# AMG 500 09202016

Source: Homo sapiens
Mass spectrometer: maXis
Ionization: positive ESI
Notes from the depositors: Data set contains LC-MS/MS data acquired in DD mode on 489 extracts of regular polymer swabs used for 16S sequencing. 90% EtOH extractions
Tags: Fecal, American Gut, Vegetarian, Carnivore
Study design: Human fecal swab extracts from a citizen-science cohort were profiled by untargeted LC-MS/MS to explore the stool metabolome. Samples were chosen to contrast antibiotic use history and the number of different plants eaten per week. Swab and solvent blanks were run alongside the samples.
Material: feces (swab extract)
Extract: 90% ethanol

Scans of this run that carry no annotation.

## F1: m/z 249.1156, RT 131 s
strong (>30%): 249.1142
medium (5-30%): 155.1161 147.1668 151.9194 160.9920 131.0839 205.2083 243.0310 179.0518 207.0506 207.0979 102.9667 225.0886 223.9385 224.9229 146.9735 215.0155
weak (<5%): 133.9656

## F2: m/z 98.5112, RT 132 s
strong (>30%): 87.0027 96.0105
medium (5-30%): 86.9529 86.0057 96.0511

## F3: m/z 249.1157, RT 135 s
strong (>30%): 249.1152
medium (5-30%): 207.0537 161.0622 225.0883 163.0258 119.0020
weak (<5%): 156.1179 119.0468 95.9329 155.1166 195.0616 93.0683 126.0438 115.0726 134.9717 149.1280 227.1173 145.0170 91.0577 179.0858 197.0150 215.0164

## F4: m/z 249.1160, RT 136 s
strong (>30%): 249.1159
medium (5-30%): 207.0538 163.0280 183.0793 145.0133
weak (<5%): 227.0984 225.0857 233.0701 139.0467 226.9522 152.0561 159.0829 244.9422 135.0804 225.0643 146.0209 141.0678 100.9884 145.0615 129.1399 185.9294 102.0525

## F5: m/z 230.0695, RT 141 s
strong (>30%): 105.0328 230.0688 215.0213 197.0108
medium (5-30%): 149.0589 150.0625 207.0496 179.0016 163.0247 160.9917
weak (<5%): 89.0586 106.0449 181.0397 212.1009

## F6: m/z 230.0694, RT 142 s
strong (>30%): 105.0328 215.0212 230.0693 197.0091
medium (5-30%): 149.0577 150.0625 225.0637 117.0008 181.0371 163.0255 179.0011 160.9937 207.0486 106.0350 95.0501 198.0151
weak (<5%): 137.0088 183.0198 216.0292 100.9904

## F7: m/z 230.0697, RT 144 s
strong (>30%): 105.0334 215.0211 230.0689
medium (5-30%): 149.0603 197.0137 178.9977 225.0596 207.0540 106.0383 181.0361 77.0370 163.0230 119.0002 150.0641 117.0004 160.9924 212.1037
weak (<5%): 95.0487

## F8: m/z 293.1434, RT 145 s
strong (>30%): 293.1433
medium (5-30%): 163.0268 251.0788 207.0559 277.0915
weak (<5%): 271.1337 181.0383 215.0229 233.0703 285.0650 139.0510 249.1238 105.0354 183.0790 145.0186 183.0103 197.0108 133.1687 227.1019 182.0378 189.0493 291.1476

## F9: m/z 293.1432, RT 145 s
strong (>30%): 293.1428
medium (5-30%): 207.0551 215.0249 285.0639 161.0655 182.0437 197.0118 215.0568 251.0821 145.0159 181.0400
weak (<5%): 111.0742 183.0138 81.0666 163.0288 245.1003 227.1021 234.0281 206.9836 249.1139 291.1166 140.0564

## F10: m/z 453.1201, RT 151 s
strong (>30%): 283.0244 453.1184
medium (5-30%): 105.0335 330.0757 284.0301 212.9842 150.9841 239.0003 149.0595 195.0081 265.0130 281.0292 168.9925 132.9735 331.0806
weak (<5%): 282.0225 279.0543 451.1285 210.9899

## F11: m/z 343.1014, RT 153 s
strong (>30%): 105.0326 283.0289 149.0576 150.9842
medium (5-30%): 238.0551 239.0014 168.9941 212.9834 181.0490 281.0291 230.9945 106.0353 77.0354 285.0292 95.0482 195.0090 265.0020 284.0275 341.1462 282.9836 266.0054 193.0172

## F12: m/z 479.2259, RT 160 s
strong (>30%): 107.0476
medium (5-30%): 281.1508 187.1099 147.0804 149.0623 133.0652 299.1614 477.2923 145.0631 173.0580 317.1811 108.0516 282.1616 171.0803 159.1177
weak (<5%): 283.0229 323.1548 305.1549 211.1122 267.1615 479.2284 213.0876

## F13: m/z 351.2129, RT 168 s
strong (>30%): 351.2139
medium (5-30%): 349.1893 303.1350
weak (<5%): 257.1262 233.1179 229.1039 189.1059 198.0908 107.0488 342.1572 333.2162 263.0291 222.1350 258.0469 199.0887 138.0935 171.0838 179.1247 214.1243 218.1610 283.0580 265.0964

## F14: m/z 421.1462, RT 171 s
strong (>30%): 421.1470
medium (5-30%): 419.2381
weak (<5%): 217.0845 167.0708 253.1765 327.1897 333.1408 403.2591 305.1433 355.8823 191.1190 222.0930 234.0889 123.0838 173.1152 179.0341 197.1119 205.0865 167.1014 319.2254 81.0422 227.1709

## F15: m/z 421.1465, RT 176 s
strong (>30%): 421.1453
medium (5-30%): 419.2360 245.1404 227.1228
weak (<5%): 189.1113 419.2958 401.2140 83.0828 313.1857 401.7403 355.6888 383.2968 158.0510 144.0663 190.0855 247.0784 317.1494 330.4009 176.1463 214.1058 333.1663 167.1084

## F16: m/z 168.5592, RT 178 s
strong (>30%): 105.0327 157.0524
medium (5-30%): 161.1732 151.0223 106.0326 150.0987 109.0662 112.9910 148.9894 153.9687 107.9234 164.9788 151.1597

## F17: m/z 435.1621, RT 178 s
strong (>30%): 435.1624
weak (<5%): 433.2520 160.0892 175.1090 433.2109 377.1574 416.2047 147.0830 128.0651 118.1065 291.1935 295.1521 400.2371 258.1054 288.1403 143.0721 182.0943 213.8003 381.2817 219.1410 352.1193 417.3003

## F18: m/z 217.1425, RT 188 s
strong (>30%): 217.1428 209.1230 125.0947 191.0940 191.0022 151.9386 121.0217
medium (5-30%): 91.0564 158.0986 183.1387 185.0838 81.0715 215.0559 146.9761 156.1723

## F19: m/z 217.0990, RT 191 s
strong (>30%): 217.1022
medium (5-30%): 209.0235 147.0050 125.0988 101.0954 145.0204 190.9561 124.0908 138.9808 202.2472 131.9837

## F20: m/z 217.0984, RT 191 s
strong (>30%): 217.0995
medium (5-30%): 208.1038 181.0866 174.1839

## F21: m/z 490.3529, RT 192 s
strong (>30%): 490.3526 430.3299
medium (5-30%): 431.3340 161.1322 412.3169 472.3414 273.2203 255.2098
weak (<5%): 383.2919 121.0637 413.3262 473.3407 147.1156 274.2257 156.1011 161.0951 178.1228

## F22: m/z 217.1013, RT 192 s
strong (>30%): 217.1005
medium (5-30%): 168.9776 122.0564 187.1156
weak (<5%): 118.9171

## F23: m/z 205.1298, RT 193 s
strong (>30%): 205.1279
medium (5-30%): 93.0688 179.1318 193.0452 111.0793 165.0411 178.1193 188.1134

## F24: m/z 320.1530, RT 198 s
strong (>30%): 107.0491 188.0760 267.0877 165.0892 108.0518
medium (5-30%): 170.0674 147.0845 301.1858 269.1057 179.0709 283.1629 231.0617 122.0670 160.0801 259.1077 267.2009 311.6760 131.0657 189.1270 190.0792 223.0859 244.1297

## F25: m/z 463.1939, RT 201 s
strong (>30%): 463.1941
medium (5-30%): 243.0815 461.2526 189.1033 460.3399 233.0784 341.1557 271.2068
weak (<5%): 272.1519 97.0280 103.0433 109.0638 228.1727 94.0685 270.8875 263.0822 326.1790 313.1337 121.0625 99.0414 115.0529 155.0798

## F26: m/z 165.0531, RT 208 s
strong (>30%): 165.0547
medium (5-30%): 121.0273 95.0469
weak (<5%): 136.9491

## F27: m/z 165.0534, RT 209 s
strong (>30%): 165.0542 121.0293
medium (5-30%): 84.9609 122.0328 111.0408 105.0329 93.0552

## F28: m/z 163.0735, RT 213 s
strong (>30%): 105.0324
medium (5-30%): 163.0750 138.9876 123.0089 95.0459
weak (<5%): 133.9874

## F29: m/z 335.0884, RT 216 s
strong (>30%): 335.0888
medium (5-30%): 136.0516 333.1980
weak (<5%): 105.0331 325.1717 124.1099 333.1673 167.0680 126.1003 149.0616 291.2230 161.1591 120.9694 127.0347 161.0549 232.1378 133.1009 227.2044 284.2017 166.0995 309.2016 319.0181

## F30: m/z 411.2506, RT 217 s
strong (>30%): 411.2506
weak (<5%): 389.2028 161.1293 105.0333 95.0834 106.0771 195.0099 127.0767 381.4389 212.1622 217.1522 392.2188 131.0836 183.1167 355.2092 409.3096 94.0658 147.1195 409.2384 201.1649 395.2903 219.1395

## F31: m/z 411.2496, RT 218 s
strong (>30%): 411.2498
weak (<5%): 409.1154 391.2942 409.2206 133.0989 409.2750 79.0526 318.1816 139.1124 93.0676 125.0599 86.0973 214.1005 313.1990 138.1041 164.1059 189.1187 294.2249 352.2251 119.0851 121.1044 264.1318

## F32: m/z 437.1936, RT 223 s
strong (>30%): 437.1938
medium (5-30%): 435.2754 383.3320 417.2989 99.0809 93.0670 107.0861 139.1029 95.0813 181.0551 121.0871 149.1311 389.2575 319.2231 338.1934 214.0718 218.1121 149.0242 180.0769 410.7817 180.9924 352.2595

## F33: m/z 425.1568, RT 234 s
strong (>30%): 425.1552
medium (5-30%): 423.2776 121.1012 221.1540 136.0549 419.1730 156.1414 173.1012 383.1601 423.3765 169.1053 229.1658 87.0450 245.1636 262.1084
weak (<5%): 275.1647 165.0765 81.0696 96.0904 124.1118 219.1426 322.6601

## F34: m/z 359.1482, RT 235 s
strong (>30%): 121.0267 179.0689 163.0754 105.0338
medium (5-30%): 180.0728 357.2676 267.1231 164.0778 167.1402 177.1641 189.0756 189.1651
weak (<5%): 109.0626 109.1005 149.0551 245.0256 190.0780 122.0322 200.0986 149.0872 181.1662 113.0605

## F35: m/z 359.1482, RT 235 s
strong (>30%): 121.0276 179.0694 163.0740
medium (5-30%): 105.0321 180.0752 357.2624 106.0354 357.1995 117.0734 217.1482
weak (<5%): 191.0655 192.0721 340.2650

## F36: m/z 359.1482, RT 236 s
strong (>30%): 179.0704 163.0747 121.0279
medium (5-30%): 105.0324 357.2630 164.0781 149.0578 180.0760 357.1846
weak (<5%): 113.0599 150.0617

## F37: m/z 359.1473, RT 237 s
strong (>30%): 149.0586 105.0327
medium (5-30%): 163.0748 179.0674 121.0276 357.2633 164.0748

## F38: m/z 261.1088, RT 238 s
strong (>30%): 261.1081
medium (5-30%): 244.2061
weak (<5%): 259.1158 225.1528 246.9780 95.0813 243.7424 91.0568 121.1008 99.0806 125.0964 136.1153 137.0569 215.0187

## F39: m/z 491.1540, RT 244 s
strong (>30%): 334.0962
medium (5-30%): 105.0326 149.0584 215.0213 197.0108 179.0003 335.0993

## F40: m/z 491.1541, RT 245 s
strong (>30%): 334.0967
medium (5-30%): 105.0325 149.0587 489.3391 215.0217 197.0119 335.1024
weak (<5%): 160.9910

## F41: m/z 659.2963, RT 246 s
strong (>30%): 345.1797
medium (5-30%): 337.1031 346.1822 289.1176
weak (<5%): 338.1068

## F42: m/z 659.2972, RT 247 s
strong (>30%): 345.1792
medium (5-30%): 346.1856 337.1056 289.1179
weak (<5%): 149.0571

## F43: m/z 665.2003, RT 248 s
strong (>30%): 337.1031
medium (5-30%): 338.1070 149.0597 351.0841
weak (<5%): 339.1068

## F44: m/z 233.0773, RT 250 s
strong (>30%): 233.0786
medium (5-30%): 102.0240 157.0846 105.0456 119.0262
weak (<5%): 207.0552 204.1003

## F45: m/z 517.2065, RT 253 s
strong (>30%): 149.0588
medium (5-30%): 193.0861 105.0327 150.0626
weak (<5%): 351.1427

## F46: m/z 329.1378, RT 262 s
strong (>30%): 149.0584 163.0755 119.0472
medium (5-30%): 91.0510 327.2491 150.0599 120.0197 133.1026 123.1183 120.0530 126.0200 85.9432 157.1029 201.8640 179.1732
weak (<5%): 121.1303 268.1626 80.0523 154.9355

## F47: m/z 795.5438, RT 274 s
strong (>30%): 795.5455
weak (<5%): 793.5017 85.1007 791.5980 793.4692 133.0831 89.0571 441.1269 208.1049 774.5724 156.0745 227.1818 327.2014 478.2765 617.3410 792.5802 303.1285 793.9856 668.3002 459.2217 119.0821 133.9305

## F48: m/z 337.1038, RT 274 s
strong (>30%): 335.2182 337.1019

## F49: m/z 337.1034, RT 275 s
strong (>30%): 337.1059 335.2185
medium (5-30%): 89.0577

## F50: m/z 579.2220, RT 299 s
strong (>30%): 149.0589 163.0746 105.0320
medium (5-30%): 193.0842 576.4171 164.0770 150.0625
weak (<5%): 575.4089

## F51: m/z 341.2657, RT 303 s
strong (>30%): 341.2671
medium (5-30%): 163.0736 105.0313
weak (<5%): 161.1318 95.0468 339.2268 84.0819 310.0762 119.0151 140.1411 93.0679 179.1415 95.0862 144.9861 187.1270 211.1700 268.1826 142.9990 138.0974 155.0829 339.3160 121.0949

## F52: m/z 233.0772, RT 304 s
strong (>30%): 233.0750
medium (5-30%): 168.0632 170.1913
weak (<5%): 231.0887

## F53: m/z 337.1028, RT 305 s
strong (>30%): 337.1021
medium (5-30%): 138.0538 220.1276 191.0877 120.0781 198.0143 235.2177 89.0565 144.9759 165.0905 335.2359 214.0974
weak (<5%): 199.0921 193.1436

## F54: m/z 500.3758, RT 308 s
strong (>30%): 500.3746
medium (5-30%): 124.1100 157.1015 83.0842 483.3526 175.1518 482.3722 218.1912 465.3582
weak (<5%): 151.1297 484.3888 155.1053 215.1479 280.2269 337.9936 108.0868 159.1116 182.1486 97.0980 143.0869 163.1141 251.1228

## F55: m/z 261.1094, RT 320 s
strong (>30%): 261.1101
medium (5-30%): 247.0898
weak (<5%): 133.0848 163.1406 244.1542 259.2413

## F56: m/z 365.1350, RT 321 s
strong (>30%): 365.1337
medium (5-30%): 145.0842 127.1497 265.1040 113.1366 304.2389 90.0257 127.1119 363.2999 81.0703 151.0963 85.0733 185.1340 305.2616 363.1731 117.0881 164.1424 231.1677 148.1124 218.1431 345.2415
weak (<5%): 343.2280

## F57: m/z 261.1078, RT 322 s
strong (>30%): 131.0812 113.0911 92.0583 117.0674 239.8798

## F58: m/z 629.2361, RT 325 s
strong (>30%): 629.2368
medium (5-30%): 261.1099 149.0592 409.1237 251.0685 325.1945 507.1930 163.0739 105.0351
weak (<5%): 287.0903 190.9560 337.1107 626.4313 627.4266 189.0148 102.0498 115.0742 479.7635 262.1147 611.4704 162.0578 335.2545

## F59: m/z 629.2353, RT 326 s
strong (>30%): 629.2346
medium (5-30%): 261.1083 409.1259
weak (<5%): 325.1990 287.0862 507.1977 149.0584 105.0337 81.0692 410.1267 262.1194 523.2687 163.0756 453.3687 619.2945 137.1089 413.3881 386.1681 626.4314 93.0738 244.1051 297.2514

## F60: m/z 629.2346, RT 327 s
strong (>30%): 629.2352
medium (5-30%): 261.1091
weak (<5%): 409.1260 507.2044 105.0328 626.4142 325.1914 287.0872 627.4218 163.0749 164.0828 410.1072 81.0677 279.2322 189.0214 208.9570 290.2625 115.0779 177.1101 287.0617

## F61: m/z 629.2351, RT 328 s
strong (>30%): 629.2357
medium (5-30%): 261.1078 409.1234
weak (<5%): 410.1259 105.0336 262.1107 325.1973 287.0854 507.1886 149.0608 163.0782 627.3312 119.0848 616.8060 325.0455 189.0129 171.0414 366.2154 627.4137 161.1010 563.1426 154.9307

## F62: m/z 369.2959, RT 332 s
strong (>30%): 369.2977
medium (5-30%): 367.3452 129.0663 121.1008 241.1925 113.0822 358.2838 367.1894 205.2021 123.1142 279.1228 109.1009 161.0671 280.2563 101.0603 145.9478 131.0826 166.0705 307.2113 326.8719 111.1120 309.1959

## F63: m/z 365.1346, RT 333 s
strong (>30%): 365.1349
medium (5-30%): 347.2715 138.9886 151.0979 363.2855 123.0663 147.0556 105.0441 323.1750 363.1784 352.1331
weak (<5%): 163.0710
